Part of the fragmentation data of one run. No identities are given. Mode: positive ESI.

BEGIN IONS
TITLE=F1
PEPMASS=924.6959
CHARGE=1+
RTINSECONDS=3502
429.3099 27
555.5441 52
583.3730 29
652.5945 36
835.5219 31
850.8662 62
864.7852 35
906.1885 100
906.8578 46
916.1520 42
END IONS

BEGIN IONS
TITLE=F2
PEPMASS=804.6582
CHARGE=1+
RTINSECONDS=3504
183.9910 69
387.3649 16
392.3814 100
418.3747 13
538.3881 19
565.3662 23
621.5731 15
706.5879 15
745.7262 92
786.7981 32
END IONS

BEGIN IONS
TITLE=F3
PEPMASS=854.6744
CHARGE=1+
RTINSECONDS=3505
486.2269 13
534.2657 16
667.6168 16
669.5477 20
671.5442 54
672.2460 36
711.9468 23
768.5603 29
795.5521 100
836.5791 22
END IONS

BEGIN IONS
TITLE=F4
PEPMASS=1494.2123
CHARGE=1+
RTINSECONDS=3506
720.6484 21
721.6430 21
746.6713 86
747.6503 100
748.6333 18
760.6715 16
761.7742 17
772.6833 21
773.7006 25
930.6910 9
END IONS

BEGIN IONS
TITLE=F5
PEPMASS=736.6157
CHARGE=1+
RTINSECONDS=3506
124.9998 6
146.9817 6
184.0731 100
185.0767 23
186.0775 8
266.2840 4
294.3155 16
END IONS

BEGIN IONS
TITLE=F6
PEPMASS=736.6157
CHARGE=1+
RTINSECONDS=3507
184.0499 8
266.2316 19
294.3343 70
448.4458 7
589.6838 20
590.6395 39
611.7170 38
612.7158 100
693.5745 8
722.3375 4
END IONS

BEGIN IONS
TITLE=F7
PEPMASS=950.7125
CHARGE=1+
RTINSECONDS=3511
652.2847 28
669.4746 41
684.2296 28
850.9926 32
856.6881 56
890.6415 30
903.9795 33
920.0785 39
932.0974 100
933.7028 32
END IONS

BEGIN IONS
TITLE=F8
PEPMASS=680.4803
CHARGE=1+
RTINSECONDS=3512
327.3403 57
354.3062 54
451.6752 20
534.6843 48
557.4395 35
650.9476 100
664.4487 29
674.3165 49
END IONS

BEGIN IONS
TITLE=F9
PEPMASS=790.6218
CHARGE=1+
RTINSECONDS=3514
183.9875 100
185.0318 24
185.9943 10
605.6671 5
731.6260 6
747.6191 3
END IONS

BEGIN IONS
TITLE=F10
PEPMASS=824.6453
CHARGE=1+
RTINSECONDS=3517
183.9889 100
185.0045 30
186.0817 12
504.5138 3
639.6108 5
641.6427 8
683.6387 21
764.5140 3
765.6774 21
781.5083 3
END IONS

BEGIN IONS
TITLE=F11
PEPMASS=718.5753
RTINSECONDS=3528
181.1845 6
184.0015 100
378.1043 14
478.2404 10
616.5470 6
646.7238 7
657.7065 6
675.5861 6
700.1028 11
700.9022 9
END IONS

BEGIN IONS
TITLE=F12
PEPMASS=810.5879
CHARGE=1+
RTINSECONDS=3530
124.9998 2
146.9817 40
184.0730 100
605.5499 18
627.5312 29
751.5231 9
810.5978 4
END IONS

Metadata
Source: Homo sapiens
Instrument: LTQ Orbitrap Velos
Method: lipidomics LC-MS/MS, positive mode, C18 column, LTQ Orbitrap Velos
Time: 7 h
Treatment: pandemic H1N1 influenza virus (Cal04)
Strain: Calu-3
Extract: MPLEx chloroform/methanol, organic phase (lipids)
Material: cultured lung cells, lipid extract
Data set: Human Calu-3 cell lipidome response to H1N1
